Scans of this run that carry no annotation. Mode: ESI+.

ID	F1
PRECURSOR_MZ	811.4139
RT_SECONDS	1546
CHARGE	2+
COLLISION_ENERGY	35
"M/Z","Relative intensity"
"666.077","11"
"680.061","47"
"680.833","11"
"722.687","13"
"736.641","100"
"737.503","21"
"788.156","15"
"793.740","6"
"801.809","7"
"1065.530","6"
"1164.608","14"
"1165.596","13"
"1221.683","6"
"1222.575","5"

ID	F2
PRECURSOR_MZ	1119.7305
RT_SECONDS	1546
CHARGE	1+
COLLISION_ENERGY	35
"M/Z","Relative intensity"
"379.820","23"
"751.631","21"
"868.471","100"
"871.377","18"
"894.418","37"
"896.202","11"
"957.263","28"
"994.364","32"
"997.297","63"
"1002.755","37"
"1091.706","43"
"1100.819","82"
"1101.457","57"

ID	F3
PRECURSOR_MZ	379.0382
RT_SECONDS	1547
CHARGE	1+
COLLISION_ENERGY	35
"M/Z","Relative intensity"
"310.008","31"
"310.997","100"

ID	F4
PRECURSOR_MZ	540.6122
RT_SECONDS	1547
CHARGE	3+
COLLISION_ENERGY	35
"M/Z","Relative intensity"
"283.926","23"
"332.458","19"
"379.482","19"
"399.000","38"
"420.276","24"
"422.368","19"
"472.073","31"
"483.049","29"
"495.195","24"
"508.553","45"
"522.169","73"
"523.194","29"
"601.386","26"
"736.314","100"

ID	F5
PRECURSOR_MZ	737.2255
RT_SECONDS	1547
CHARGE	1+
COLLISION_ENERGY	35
"M/Z","Relative intensity"
"207.133","13"
"351.117","12"
"369.131","100"
"574.353","3"
"680.441","2"

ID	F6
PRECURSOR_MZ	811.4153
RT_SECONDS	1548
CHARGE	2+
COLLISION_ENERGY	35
"M/Z","Relative intensity"
"665.760","7"
"666.556","9"
"680.113","62"
"681.038","12"
"722.695","13"
"736.257","58"
"737.049","100"
"788.008","12"
"788.683","13"
"793.259","11"
"1065.412","8"
"1164.484","16"
"1165.577","16"
"1222.530","9"

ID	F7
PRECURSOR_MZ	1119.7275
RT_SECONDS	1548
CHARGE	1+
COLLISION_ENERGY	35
"M/Z","Relative intensity"
"396.385","20"
"543.047","11"
"546.901","100"
"751.459","13"
"752.273","9"
"759.171","24"
"788.050","7"
"795.566","15"
"804.128","11"
"849.628","12"
"887.789","16"
"910.543","30"
"1102.489","30"
"1103.946","32"

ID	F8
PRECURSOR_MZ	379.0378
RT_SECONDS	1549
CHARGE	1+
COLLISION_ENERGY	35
"M/Z","Relative intensity"
"310.003","29"
"310.975","100"

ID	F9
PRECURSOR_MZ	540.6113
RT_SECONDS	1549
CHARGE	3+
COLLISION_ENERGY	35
"M/Z","Relative intensity"
"279.395","26"
"327.223","54"
"369.527","29"
"377.998","27"
"399.057","26"
"412.943","37"
"440.844","53"
"442.148","44"
"444.303","41"
"455.440","50"
"467.179","44"
"482.843","26"
"485.152","84"
"523.102","100"

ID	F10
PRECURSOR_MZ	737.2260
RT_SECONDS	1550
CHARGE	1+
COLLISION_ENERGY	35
"M/Z","Relative intensity"
"207.132","7"
"225.106","2"
"263.265","5"
"351.263","12"
"369.034","100"
"574.170","3"
"575.360","6"
"595.393","3"
"639.460","2"
"666.166","3"
"680.507","3"
"718.501","4"
"719.364","3"

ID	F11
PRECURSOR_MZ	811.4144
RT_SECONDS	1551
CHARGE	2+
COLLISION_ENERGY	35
"M/Z","Relative intensity"
"666.241","14"
"679.763","16"
"680.462","40"
"723.119","10"
"736.637","100"
"737.413","22"
"788.188","20"
"793.215","6"
"793.989","6"
"1065.475","9"
"1164.562","16"
"1165.543","16"
"1166.527","5"
"1221.547","5"

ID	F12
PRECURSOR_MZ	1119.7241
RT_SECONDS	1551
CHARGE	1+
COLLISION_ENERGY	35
"M/Z","Relative intensity"
"507.235","35"
"750.767","43"
"751.493","70"
"809.353","14"
"813.949","100"
"949.507","32"
"1053.314","46"
"1074.848","50"
"1089.403","45"

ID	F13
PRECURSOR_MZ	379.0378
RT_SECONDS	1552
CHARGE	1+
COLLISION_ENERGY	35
"M/Z","Relative intensity"
"310.001","33"
"310.968","100"

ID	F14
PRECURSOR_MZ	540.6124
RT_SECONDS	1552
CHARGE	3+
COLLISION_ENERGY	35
"M/Z","Relative intensity"
"265.617","8"
"375.178","8"
"445.515","8"
"447.971","13"
"450.523","11"
"455.366","32"
"481.174","11"
"491.536","10"
"522.383","8"
"523.563","22"
"736.196","82"
"736.835","100"
"1202.849","11"
"1221.683","9"

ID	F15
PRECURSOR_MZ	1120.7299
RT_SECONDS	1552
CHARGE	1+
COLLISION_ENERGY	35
"M/Z","Relative intensity"
"567.088","18"
"778.063","24"
"784.593","10"
"866.133","29"
"877.912","13"
"882.634","10"
"889.993","100"
"953.199","12"
"959.348","10"
"965.830","24"
"990.094","100"
"1008.486","10"
"1010.682","51"
"1050.106","15"

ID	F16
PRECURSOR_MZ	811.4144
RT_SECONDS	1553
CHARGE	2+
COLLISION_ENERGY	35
"M/Z","Relative intensity"
"666.503","7"
"680.092","58"
"681.043","7"
"722.625","12"
"727.779","6"
"736.626","100"
"737.436","20"
"787.837","10"
"788.572","13"
"793.180","6"
"1065.559","8"
"1164.494","17"
"1165.627","11"
"1222.585","6"

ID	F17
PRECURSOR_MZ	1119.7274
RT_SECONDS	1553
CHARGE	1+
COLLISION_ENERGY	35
"M/Z","Relative intensity"
"638.228","20"
"751.596","56"
"821.426","24"
"833.372","100"
"1075.640","47"
"1083.849","48"

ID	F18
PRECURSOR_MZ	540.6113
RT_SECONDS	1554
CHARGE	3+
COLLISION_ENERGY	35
"M/Z","Relative intensity"
"253.311","22"
"379.344","16"
"395.561","15"
"407.372","21"
"455.309","100"
"483.046","39"
"490.858","33"
"511.441","15"
"522.440","25"
"523.263","45"
"524.078","22"
"538.851","43"
"718.172","16"
"736.352","28"

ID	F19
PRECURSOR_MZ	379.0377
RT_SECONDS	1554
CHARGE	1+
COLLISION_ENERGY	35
"M/Z","Relative intensity"
"309.994","29"
"310.986","100"

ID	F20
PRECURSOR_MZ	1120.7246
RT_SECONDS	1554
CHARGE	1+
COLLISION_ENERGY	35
"M/Z","Relative intensity"
"355.353","15"
"397.312","16"
"486.541","17"
"766.049","32"
"778.145","16"
"810.972","17"
"877.558","38"
"889.955","67"
"905.136","21"
"989.886","100"
"1010.553","33"
"1062.765","21"
"1084.717","13"
"1093.779","23"

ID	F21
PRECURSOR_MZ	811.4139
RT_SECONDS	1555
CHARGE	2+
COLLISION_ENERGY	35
"M/Z","Relative intensity"
"666.250","14"
"679.900","22"
"680.552","24"
"722.672","12"
"736.589","100"
"737.436","19"
"788.153","16"
"793.142","6"
"801.808","5"
"1065.548","5"
"1066.468","5"
"1164.570","12"
"1165.583","13"
"1222.521","6"

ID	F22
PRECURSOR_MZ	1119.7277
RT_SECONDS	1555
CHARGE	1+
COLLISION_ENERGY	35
"M/Z","Relative intensity"
"417.332","20"
"722.334","19"
"792.508","13"
"867.389","29"
"869.993","14"
"925.386","15"
"931.383","100"
"956.196","19"
"988.188","83"
"1003.334","25"
"1004.622","45"
"1029.804","11"
"1062.152","7"

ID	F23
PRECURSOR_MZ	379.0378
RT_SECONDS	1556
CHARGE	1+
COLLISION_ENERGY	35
"M/Z","Relative intensity"
"309.988","30"
"310.966","100"

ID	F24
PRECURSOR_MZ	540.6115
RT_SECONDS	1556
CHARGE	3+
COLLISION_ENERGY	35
"M/Z","Relative intensity"
"273.304","17"
"353.462","27"
"383.227","14"
"427.115","24"
"434.941","23"
"453.379","23"
"455.219","100"
"484.418","48"
"504.552","15"
"516.809","16"
"523.228","19"
"680.512","16"
"736.440","27"
"1065.332","25"

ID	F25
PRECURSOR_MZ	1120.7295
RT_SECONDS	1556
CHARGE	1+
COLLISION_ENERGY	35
"M/Z","Relative intensity"
"608.395","20"
"835.614","12"
"858.132","17"
"877.962","11"
"890.291","38"
"925.295","12"
"958.518","15"
"964.485","15"
"969.734","20"
"990.030","100"
"1007.683","40"
"1077.697","21"
"1093.726","58"
"1102.422","18"

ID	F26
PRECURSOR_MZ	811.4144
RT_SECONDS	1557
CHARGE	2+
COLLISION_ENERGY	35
"M/Z","Relative intensity"
"666.136","18"
"680.097","60"
"680.958","14"
"722.668","16"
"723.418","6"
"736.377","54"
"737.122","100"
"788.224","22"
"793.109","7"
"1066.503","7"
"1164.556","18"
"1165.578","15"
"1221.641","7"
"1222.560","8"

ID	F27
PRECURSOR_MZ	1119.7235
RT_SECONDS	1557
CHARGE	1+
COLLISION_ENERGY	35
"M/Z","Relative intensity"
"364.085","13"
"480.570","41"
"610.037","55"
"633.495","7"
"683.711","15"
"744.669","100"
"810.635","41"
"1055.406","21"

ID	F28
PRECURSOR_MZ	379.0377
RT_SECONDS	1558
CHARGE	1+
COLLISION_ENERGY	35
"M/Z","Relative intensity"
"310.167","49"
"311.009","100"

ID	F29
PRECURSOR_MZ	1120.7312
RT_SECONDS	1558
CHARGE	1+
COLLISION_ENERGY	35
"M/Z","Relative intensity"
"654.829","26"
"755.813","29"
"758.402","22"
"842.020","21"
"842.704","18"
"858.090","35"
"878.063","54"
"879.371","62"
"890.057","53"
"923.596","21"
"989.786","100"
"1007.605","28"
"1010.527","18"
"1093.133","42"

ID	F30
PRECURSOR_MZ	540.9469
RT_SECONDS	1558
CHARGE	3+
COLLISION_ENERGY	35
"M/Z","Relative intensity"
"235.219","4"
"404.853","11"
"455.410","9"
"482.247","4"
"491.408","12"
"498.507","4"
"499.832","5"
"512.219","5"
"523.424","7"
"524.664","6"
"627.367","6"
"679.690","11"
"736.427","100"
"808.486","10"

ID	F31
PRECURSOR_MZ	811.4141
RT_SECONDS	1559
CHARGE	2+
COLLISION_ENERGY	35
"M/Z","Relative intensity"
"666.075","17"
"680.179","60"
"680.965","15"
"722.689","15"
"736.343","57"
"737.018","100"
"788.181","18"
"788.844","9"
"793.600","12"
"1065.502","7"
"1066.529","7"
"1164.501","14"
"1165.541","15"
"1222.481","8"

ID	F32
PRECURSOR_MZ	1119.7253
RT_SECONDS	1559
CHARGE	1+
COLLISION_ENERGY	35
"M/Z","Relative intensity"
"612.796","57"
"689.101","48"
"729.076","36"
"750.947","14"
"751.578","64"
"871.490","91"
"891.019","40"
"962.045","90"
"990.199","16"
"1033.891","100"
"1088.472","68"
"1091.728","35"
"1101.462","82"

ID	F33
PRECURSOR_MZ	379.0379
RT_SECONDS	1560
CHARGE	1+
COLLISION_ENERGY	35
"M/Z","Relative intensity"
"310.040","41"
"310.971","100"

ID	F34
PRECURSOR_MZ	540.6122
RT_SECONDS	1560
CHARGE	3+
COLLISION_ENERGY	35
"M/Z","Relative intensity"
"293.118","18"
"327.175","46"
"362.165","34"
"378.223","21"
"426.278","27"
"455.419","49"
"460.643","24"
"466.862","26"
"491.434","100"
"494.763","17"
"497.893","24"
"522.560","29"
"523.307","52"
"736.549","90"

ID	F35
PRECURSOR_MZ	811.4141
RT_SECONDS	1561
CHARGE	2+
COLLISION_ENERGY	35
"M/Z","Relative intensity"
"666.253","15"
"680.210","50"
"681.015","16"
"722.840","13"
"736.764","100"
"737.561","37"
"788.444","23"
"793.957","9"
"995.481","5"
"1065.628","5"
"1164.476","11"
"1165.568","18"
"1166.545","8"
"1222.621","10"

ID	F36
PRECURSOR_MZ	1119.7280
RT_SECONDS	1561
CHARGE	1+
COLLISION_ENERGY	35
"M/Z","Relative intensity"
"555.317","28"
"751.246","15"
"765.129","60"
"925.389","100"
"1047.872","35"
"1065.620","52"
"1101.734","13"

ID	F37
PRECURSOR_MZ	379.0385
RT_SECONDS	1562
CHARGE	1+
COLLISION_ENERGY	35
"M/Z","Relative intensity"
"309.974","31"
"310.969","100"

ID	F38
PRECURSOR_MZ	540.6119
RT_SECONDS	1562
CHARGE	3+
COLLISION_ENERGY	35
"M/Z","Relative intensity"
"279.403","32"
"351.154","29"
"384.367","28"
"408.309","49"
"442.308","28"
"461.348","46"
"483.050","42"
"493.059","42"
"493.820","40"
"522.636","100"
"523.346","29"
"524.358","72"
"525.180","46"
"531.052","33"

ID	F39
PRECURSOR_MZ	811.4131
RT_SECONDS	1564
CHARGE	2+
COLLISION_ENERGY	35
"M/Z","Relative intensity"
"666.211","12"
"679.811","12"
"680.474","49"
"723.079","10"
"727.734","5"
"736.744","100"
"737.464","26"
"788.427","22"
"793.700","11"
"1066.484","5"
"1164.558","9"
"1165.553","18"
"1166.547","6"
"1222.603","8"

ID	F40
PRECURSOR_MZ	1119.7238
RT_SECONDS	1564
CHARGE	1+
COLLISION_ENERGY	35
"M/Z","Relative intensity"
"668.120","32"
"671.051","15"
"693.254","55"
"746.234","68"
"759.424","84"
"777.220","82"
"821.344","100"
"837.226","26"
"947.353","33"
"962.792","95"
"1075.635","47"
"1082.919","33"
"1091.662","24"
"1103.985","63"

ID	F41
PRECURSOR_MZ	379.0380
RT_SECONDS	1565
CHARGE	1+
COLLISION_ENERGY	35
"M/Z","Relative intensity"
"309.998","30"
"311.000","100"

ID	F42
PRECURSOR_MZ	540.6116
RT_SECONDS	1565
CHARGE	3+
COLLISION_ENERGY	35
"M/Z","Relative intensity"
"265.337","18"
"327.340","14"
"397.266","15"
"411.035","12"
"419.062","15"
"452.376","22"
"480.092","18"
"487.153","23"
"496.419","22"
"497.281","17"
"522.284","100"
"523.068","13"
"526.131","18"
"736.556","94"

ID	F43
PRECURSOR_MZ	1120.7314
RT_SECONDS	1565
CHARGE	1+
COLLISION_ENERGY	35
"M/Z","Relative intensity"
"665.419","14"
"722.213","9"
"765.724","19"
"768.686","31"
"791.680","14"
"811.045","12"
"836.325","16"
"878.706","10"
"890.040","26"
"915.586","13"
"989.853","100"
"1010.461","11"
"1063.599","10"
"1093.798","19"

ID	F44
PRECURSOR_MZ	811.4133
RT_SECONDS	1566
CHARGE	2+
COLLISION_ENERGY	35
"M/Z","Relative intensity"
"666.081","12"
"679.817","19"
"680.529","39"
"722.714","11"
"736.683","100"
"737.451","27"
"788.255","19"
"793.502","9"
"1065.494","6"
"1066.425","6"
"1164.541","12"
"1165.598","17"
"1221.487","5"
"1222.581","8"

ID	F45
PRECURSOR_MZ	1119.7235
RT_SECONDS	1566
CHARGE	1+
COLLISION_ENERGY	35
"M/Z","Relative intensity"
"673.520","12"
"887.857","100"
"957.208","47"
"1065.146","44"
"1076.129","18"
"1102.112","25"
"1102.800","29"

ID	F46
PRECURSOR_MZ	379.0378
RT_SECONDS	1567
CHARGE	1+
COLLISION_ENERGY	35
"M/Z","Relative intensity"
"310.019","38"
"310.961","100"

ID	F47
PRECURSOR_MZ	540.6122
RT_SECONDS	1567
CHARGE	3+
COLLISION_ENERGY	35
"M/Z","Relative intensity"
"327.332","21"
"333.854","18"
"379.055","33"
"392.115","18"
"432.316","13"
"442.702","39"
"453.400","13"
"483.205","18"
"508.224","21"
"513.353","21"
"522.396","100"
"529.384","40"
"808.335","29"
"936.789","16"

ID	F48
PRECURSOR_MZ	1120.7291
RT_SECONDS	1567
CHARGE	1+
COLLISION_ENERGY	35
"M/Z","Relative intensity"
"459.007","33"
"665.511","44"
"765.821","88"
"836.482","24"
"877.954","95"
"879.337","60"
"889.750","100"
"989.758","95"
"994.857","32"
"1007.977","42"
"1010.634","60"
"1062.613","26"
"1093.725","51"
"1099.233","68"

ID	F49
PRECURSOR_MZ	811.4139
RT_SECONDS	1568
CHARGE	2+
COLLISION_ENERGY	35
"M/Z","Relative intensity"
"666.095","12"
"679.849","26"
"680.483","30"
"722.674","16"
"736.627","100"
"737.494","26"
"788.181","16"
"793.088","7"
"801.763","5"
"1065.533","6"
"1164.549","15"
"1165.610","10"
"1221.540","5"
"1222.565","5"

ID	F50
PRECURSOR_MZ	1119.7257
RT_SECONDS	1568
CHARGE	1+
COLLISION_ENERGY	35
"M/Z","Relative intensity"
"537.523","37"
"609.017","6"
"649.453","11"
"719.305","19"
"732.306","39"
"763.408","27"
"878.193","6"
"900.896","42"
"917.540","37"
"957.323","14"
"1009.075","24"
"1062.704","8"
"1100.841","100"

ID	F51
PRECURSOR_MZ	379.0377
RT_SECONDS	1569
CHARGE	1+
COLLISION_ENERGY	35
"M/Z","Relative intensity"
"310.006","33"
"310.973","100"

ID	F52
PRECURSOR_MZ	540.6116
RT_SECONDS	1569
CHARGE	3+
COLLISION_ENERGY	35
"M/Z","Relative intensity"
"301.398","51"
"340.526","36"
"353.655","59"
"398.292","99"
"399.241","39"
"419.170","74"
"427.006","34"
"430.347","90"
"471.792","41"
"504.150","79"
"522.168","100"
"523.277","37"
"728.241","51"
"736.526","66"

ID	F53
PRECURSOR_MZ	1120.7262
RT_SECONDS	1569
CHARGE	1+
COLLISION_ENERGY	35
"M/Z","Relative intensity"
"678.083","17"
"777.874","14"
"905.295","16"
"931.884","23"
"948.551","18"
"987.245","15"
"990.169","100"
"994.202","19"
"1007.397","45"
"1010.710","39"
"1042.928","15"
"1056.246","12"
"1092.719","12"
"1093.682","36"

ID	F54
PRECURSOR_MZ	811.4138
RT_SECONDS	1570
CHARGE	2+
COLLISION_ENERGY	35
"M/Z","Relative intensity"
"666.244","12"
"680.230","55"
"681.035","12"
"722.963","19"
"736.714","100"
"737.489","28"
"788.221","17"
"789.047","10"
"793.668","13"
"801.782","8"
"1066.417","8"
"1164.562","13"
"1165.540","20"
"1222.601","8"

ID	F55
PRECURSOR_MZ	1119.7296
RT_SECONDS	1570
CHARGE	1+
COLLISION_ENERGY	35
"M/Z","Relative intensity"
"610.584","71"
"624.795","87"
"693.224","47"
"795.410","31"
"922.415","26"
"957.120","100"
"1083.160","26"
"1101.076","73"
"1101.805","63"

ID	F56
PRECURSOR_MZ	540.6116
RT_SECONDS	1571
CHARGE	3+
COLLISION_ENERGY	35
"M/Z","Relative intensity"
"351.443","21"
"352.303","23"
"393.880","20"
"397.526","26"
"419.244","73"
"420.665","24"
"457.106","53"
"473.696","61"
"496.224","27"
"509.590","100"
"518.940","40"
"522.555","85"
"523.470","40"
"810.470","34"

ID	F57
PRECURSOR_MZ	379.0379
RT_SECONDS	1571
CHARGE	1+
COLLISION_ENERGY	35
"M/Z","Relative intensity"
"310.060","40"
"310.990","100"

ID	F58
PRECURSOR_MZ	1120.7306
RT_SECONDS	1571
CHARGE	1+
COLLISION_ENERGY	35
"M/Z","Relative intensity"
"651.327","18"
"777.937","30"
"781.901","12"
"849.278","16"
"869.825","9"
"879.672","16"
"948.721","22"
"975.005","21"
"989.930","100"
"1002.276","11"
"1007.971","31"
"1010.766","13"
"1063.973","12"
"1093.907","34"

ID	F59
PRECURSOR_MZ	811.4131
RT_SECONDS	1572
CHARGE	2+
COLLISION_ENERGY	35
"M/Z","Relative intensity"
"666.097","16"
"680.118","74"
"680.980","15"
"722.668","16"
"727.708","8"
"736.309","75"
"737.022","100"
"787.840","16"
"788.545","14"
"793.243","12"
"1065.505","11"
"1164.516","16"
"1165.568","18"
"1221.610","10"

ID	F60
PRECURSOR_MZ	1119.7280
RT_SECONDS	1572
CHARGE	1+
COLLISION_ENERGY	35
"M/Z","Relative intensity"
"514.975","61"
"652.150","42"
"654.370","25"
"682.942","49"
"751.073","47"
"1006.024","100"
"1008.746","68"
"1063.225","72"
"1091.403","23"
"1101.746","95"

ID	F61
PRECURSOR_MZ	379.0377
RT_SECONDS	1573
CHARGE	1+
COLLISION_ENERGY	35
"M/Z","Relative intensity"
"309.977","30"
"311.012","100"

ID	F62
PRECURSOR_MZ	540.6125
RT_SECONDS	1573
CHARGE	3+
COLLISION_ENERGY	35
"M/Z","Relative intensity"
"376.334","67"
"419.265","88"
"427.086","29"
"428.486","29"
"440.318","68"
"450.702","50"
"468.023","70"
"482.459","88"
"498.272","100"
"511.993","62"
"522.300","93"
"523.109","38"
"525.129","76"
"736.328","74"

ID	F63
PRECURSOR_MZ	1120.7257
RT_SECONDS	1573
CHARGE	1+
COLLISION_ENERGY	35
"M/Z","Relative intensity"
"450.285","14"
"778.051","94"
"781.575","21"
"808.672","23"
"810.990","28"
"863.763","15"
"877.914","38"
"889.969","93"
"990.021","100"
"1007.761","36"
"1032.098","19"
"1083.609","69"
"1093.098","22"
"1104.140","61"

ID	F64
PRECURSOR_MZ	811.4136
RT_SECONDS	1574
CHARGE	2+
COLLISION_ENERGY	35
"M/Z","Relative intensity"
"666.527","11"
"680.098","65"
"681.011","13"
"722.715","17"
"736.274","46"
"737.009","100"
"787.876","12"
"788.567","17"
"793.278","7"
"1065.538","8"
"1164.533","17"
"1165.551","15"
"1221.494","7"
"1222.597","8"

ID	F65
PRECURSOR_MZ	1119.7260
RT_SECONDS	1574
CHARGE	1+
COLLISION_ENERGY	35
"M/Z","Relative intensity"
"918.200","100"
"963.098","79"

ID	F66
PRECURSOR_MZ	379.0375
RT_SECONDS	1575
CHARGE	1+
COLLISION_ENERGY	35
"M/Z","Relative intensity"
"310.128","38"
"311.031","100"

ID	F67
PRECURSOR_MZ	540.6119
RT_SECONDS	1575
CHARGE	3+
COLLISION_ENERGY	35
"M/Z","Relative intensity"
"278.366","15"
"341.146","37"
"375.971","62"
"393.258","26"
"420.470","59"
"440.514","21"
"476.791","27"
"480.352","24"
"493.791","22"
"512.261","71"
"520.223","33"
"522.528","55"
"523.387","78"
"736.191","100"

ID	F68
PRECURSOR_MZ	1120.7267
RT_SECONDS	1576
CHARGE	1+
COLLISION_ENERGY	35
"M/Z","Relative intensity"
"651.267","21"
"778.117","14"
"857.887","11"
"878.012","15"
"878.656","18"
"890.194","26"
"958.117","8"
"976.874","11"
"987.891","16"
"990.005","100"
"1007.201","27"
"1007.848","17"
"1010.890","13"
"1040.356","34"

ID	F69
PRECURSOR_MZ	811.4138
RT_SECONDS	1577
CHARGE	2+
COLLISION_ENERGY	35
"M/Z","Relative intensity"
"666.199","13"
"680.201","45"
"681.032","14"
"722.755","10"
"736.764","100"
"737.560","23"
"787.983","8"
"788.688","18"
"793.282","7"
"1066.441","5"
"1164.501","9"
"1165.581","15"
"1166.664","5"
"1222.552","7"

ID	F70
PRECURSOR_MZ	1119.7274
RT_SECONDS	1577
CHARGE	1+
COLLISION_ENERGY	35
"M/Z","Relative intensity"
"526.275","22"
"527.893","38"
"621.495","11"
"769.443","9"
"795.612","36"
"823.116","13"
"828.279","74"
"833.123","53"
"874.960","100"
"1075.589","33"
"1087.007","73"
"1104.985","17"

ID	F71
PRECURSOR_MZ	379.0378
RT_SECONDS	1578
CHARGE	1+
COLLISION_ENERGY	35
"M/Z","Relative intensity"
"310.047","42"
"310.981","100"

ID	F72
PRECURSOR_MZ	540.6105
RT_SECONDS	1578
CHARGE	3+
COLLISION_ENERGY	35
"M/Z","Relative intensity"
"360.345","52"
"378.121","27"
"379.121","26"
"391.992","18"
"455.236","30"
"468.964","100"
"478.407","45"
"481.280","18"
"497.659","48"
"510.900","35"
"521.001","26"
"522.467","80"
"523.295","67"
"525.255","18"

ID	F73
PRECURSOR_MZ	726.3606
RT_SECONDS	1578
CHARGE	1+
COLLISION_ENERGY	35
"M/Z","Relative intensity"
"499.849","23"
"540.309","19"
"541.603","35"
"546.421","38"
"547.531","20"
"596.932","22"
"609.334","58"
"662.284","100"
"663.267","20"
"676.328","22"
"680.397","50"
"692.028","22"
"707.593","66"
"708.325","19"

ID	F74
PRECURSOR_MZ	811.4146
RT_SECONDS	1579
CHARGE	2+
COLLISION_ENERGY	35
"M/Z","Relative intensity"
"666.169","13"
"679.782","19"
"680.495","41"
"723.055","9"
"727.701","6"
"736.622","100"
"737.478","24"
"788.181","14"
"788.957","11"
"793.556","8"
"801.934","6"
"1164.573","15"
"1165.575","13"
"1222.542","7"

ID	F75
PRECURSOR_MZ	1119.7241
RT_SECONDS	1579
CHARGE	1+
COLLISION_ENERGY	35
"M/Z","Relative intensity"
"460.190","100"
"624.575","19"
"712.149","67"
"939.310","19"
"957.349","9"
"1001.827","27"
"1042.054","73"
"1072.088","10"

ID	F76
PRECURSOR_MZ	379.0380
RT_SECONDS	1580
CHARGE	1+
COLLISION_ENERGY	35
"M/Z","Relative intensity"
"310.159","45"
"311.018","100"

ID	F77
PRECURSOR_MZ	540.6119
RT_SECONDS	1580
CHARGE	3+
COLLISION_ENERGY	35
"M/Z","Relative intensity"
"284.300","16"
"326.276","15"
"442.591","18"
"466.940","21"
"473.228","13"
"485.955","47"
"494.163","18"
"511.115","20"
"523.230","75"
"525.115","37"
"622.639","15"
"680.007","41"
"736.414","100"
"994.469","25"

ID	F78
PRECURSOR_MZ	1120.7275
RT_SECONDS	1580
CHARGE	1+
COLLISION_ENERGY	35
"M/Z","Relative intensity"
"574.788","13"
"686.360","13"
"750.033","28"
"778.121","94"
"790.137","17"
"878.264","17"
"889.941","16"
"948.313","16"
"969.999","17"
"990.063","100"
"1007.754","59"
"1063.703","17"
"1077.854","20"
"1102.502","22"

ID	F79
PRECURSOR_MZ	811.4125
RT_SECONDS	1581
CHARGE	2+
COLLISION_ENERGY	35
"M/Z","Relative intensity"
"666.077","12"
"679.833","23"
"680.490","31"
"722.680","12"
"736.602","100"
"737.459","17"
"788.215","16"
"793.186","8"
"801.697","6"
"1065.442","7"
"1164.544","15"
"1165.559","11"
"1221.558","6"
"1222.550","5"

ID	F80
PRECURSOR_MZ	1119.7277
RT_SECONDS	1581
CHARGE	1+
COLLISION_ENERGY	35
"M/Z","Relative intensity"
"550.234","84"
"565.282","83"
"632.033","36"
"751.365","100"
"760.732","59"
"776.875","93"
"910.983","76"
"923.955","60"
"939.426","85"

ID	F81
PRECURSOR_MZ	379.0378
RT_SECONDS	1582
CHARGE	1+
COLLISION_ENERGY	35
"M/Z","Relative intensity"
"309.982","31"
"310.994","100"

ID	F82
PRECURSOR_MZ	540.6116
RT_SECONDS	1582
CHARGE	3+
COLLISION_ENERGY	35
"M/Z","Relative intensity"
"180.276","28"
"459.318","22"
"467.996","17"
"471.979","37"
"500.500","12"
"512.246","18"
"516.674","26"
"520.211","18"
"523.200","14"
"524.059","12"
"668.381","16"
"679.918","36"
"736.076","100"
"807.515","14"

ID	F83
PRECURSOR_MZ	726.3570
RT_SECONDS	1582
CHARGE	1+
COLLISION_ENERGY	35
"M/Z","Relative intensity"
"291.150","18"
"443.215","23"
"475.118","47"
"513.984","53"
"564.588","28"
"609.398","62"
"623.826","19"
"627.109","36"
"628.362","36"
"645.545","24"
"652.288","69"
"666.020","37"
"690.336","92"
"708.113","100"

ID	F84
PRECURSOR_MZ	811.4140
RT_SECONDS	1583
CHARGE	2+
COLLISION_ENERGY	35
"M/Z","Relative intensity"
"666.069","12"
"679.830","22"
"680.546","37"
"722.656","12"
"736.615","100"
"737.455","19"
"788.202","16"
"793.074","7"
"793.926","7"
"801.714","6"
"1065.431","6"
"1164.491","11"
"1165.523","14"
"1222.517","6"

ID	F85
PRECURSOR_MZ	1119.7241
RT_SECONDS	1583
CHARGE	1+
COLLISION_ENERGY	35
"M/Z","Relative intensity"
"517.465","19"
"751.535","19"
"758.723","20"
"810.408","100"
"812.349","60"
"813.534","13"
"962.784","83"
"970.717","61"
"1021.060","13"

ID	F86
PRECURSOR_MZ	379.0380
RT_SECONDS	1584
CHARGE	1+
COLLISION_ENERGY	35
"M/Z","Relative intensity"
"309.996","29"
"311.005","100"

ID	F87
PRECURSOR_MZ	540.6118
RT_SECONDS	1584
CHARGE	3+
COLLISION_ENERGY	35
"M/Z","Relative intensity"
"277.361","16"
"289.090","21"
"378.087","19"
"379.058","23"
"382.028","23"
"395.654","19"
"443.395","30"
"483.810","33"
"485.368","16"
"510.404","42"
"513.781","36"
"523.281","25"
"680.470","29"
"736.196","100"

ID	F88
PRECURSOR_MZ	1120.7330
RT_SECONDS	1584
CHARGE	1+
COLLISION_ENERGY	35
"M/Z","Relative intensity"
"620.244","12"
"623.879","9"
"651.528","35"
"777.851","9"
"855.986","9"
"878.097","18"
"890.140","27"
"899.093","10"
"966.748","8"
"989.995","100"
"1007.483","39"
"1070.589","8"
"1093.229","30"
"1093.989","15"

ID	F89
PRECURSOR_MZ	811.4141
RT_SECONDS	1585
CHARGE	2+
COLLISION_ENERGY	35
"M/Z","Relative intensity"
"666.105","10"
"679.803","24"
"680.510","35"
"722.650","10"
"736.647","100"
"737.518","14"
"787.856","8"
"788.543","13"
"793.136","6"
"1065.486","8"
"1164.559","13"
"1165.502","11"
"1221.636","6"
"1222.512","5"

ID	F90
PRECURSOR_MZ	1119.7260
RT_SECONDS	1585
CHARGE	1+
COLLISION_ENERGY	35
"M/Z","Relative intensity"
"467.332","14"
"633.723","15"
"685.342","5"
"717.987","29"
"751.374","32"
"763.830","13"
"947.287","8"
"966.426","11"
"993.057","17"
"1001.534","100"
"1031.669","14"
"1074.900","15"
"1091.808","29"
"1104.641","20"

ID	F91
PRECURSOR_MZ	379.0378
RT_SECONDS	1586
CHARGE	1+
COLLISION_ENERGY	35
"M/Z","Relative intensity"
"309.992","29"
"310.972","100"

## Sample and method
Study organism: Brassica oleracea var. capitata
Instrument: LTQ-FT (Thermo Fisher Scientific)
Sample: organism: Brassica oleracea var. capitata; tissue: leaf; cultivar: T-767
Data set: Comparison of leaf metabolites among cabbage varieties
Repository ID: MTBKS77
